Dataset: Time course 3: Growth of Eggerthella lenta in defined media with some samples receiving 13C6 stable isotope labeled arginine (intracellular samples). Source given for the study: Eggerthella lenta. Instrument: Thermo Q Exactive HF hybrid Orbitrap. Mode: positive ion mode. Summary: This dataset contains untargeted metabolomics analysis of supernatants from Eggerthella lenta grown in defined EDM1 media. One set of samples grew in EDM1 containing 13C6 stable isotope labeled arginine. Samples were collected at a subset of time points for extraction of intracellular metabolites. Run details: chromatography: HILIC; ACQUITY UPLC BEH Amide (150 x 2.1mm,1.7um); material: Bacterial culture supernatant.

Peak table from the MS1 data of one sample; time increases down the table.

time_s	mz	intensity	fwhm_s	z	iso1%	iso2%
522	214.040	6.1e4	17	-	-	-
522	288.196	3.8e4	19	-	-	-
522	157.134	3.5e4	29	-	-	-
522	606.371	2.2e4	20	-	-	-
523	196.179	1.9e5	16	-	-	-
523	215.105	1.0e5	4	-	-	-
523	145.986	2.4e4	10	-	-	-
524	214.052	9.6e4	13	-	-	-
524	214.204	4.7e4	14	-	-	-
524	213.967	4.5e4	10	-	-	-
524	72.044	2.9e4	9	-	-	-
524	213.124	2.8e4	6	-	-	-
524	105.045	1.6e5	8	-	-	-
524	200.074	4.8e4	4	-	-	-
524	198.236	2.5e4	34	-	-	-
524	140.997	2.5e4	5	-	-	-
525	87.092	1.6e5	10	-	-	-
525	159.027	3.7e4	8	-	-	-
525	74.098	3.2e4	12	-	-	-
525	123.055	2.8e4	24	-	-	-
525	80.050	2.6e4	70	-	-	-
526	176.103	4.7e4	5	-	-	-
526	208.180	3.1e4	4	-	-	-
526	105.954	3.1e4	41	-	-	-
526	182.154	2.7e4	6	-	-	-
527	540.332	3.6e4	19	-	-	-
527	193.143	2.9e4	5	-	-	-
527	199.975	2.4e4	7	-	-	-
528	216.081	1.0e5	4	1	17	-
528	160.031	2.7e4	32	-	-	-
528	304.894	2.4e4	5	-	-	-
528	178.123	2.2e4	7	-	-	-
528	196.121	5.5e4	8	-	-	-
528	216.073	4.8e4	10	-	-	-
528	188.129	2.5e4	17	-	-	-
529	231.111	1.2e5	12	-	-	-
529	215.081	8.9e4	7	-	-	-
529	196.184	6.5e4	21	-	-	-
530	214.143	1.4e5	6	-	-	-
530	214.214	2.9e4	9	-	-	-
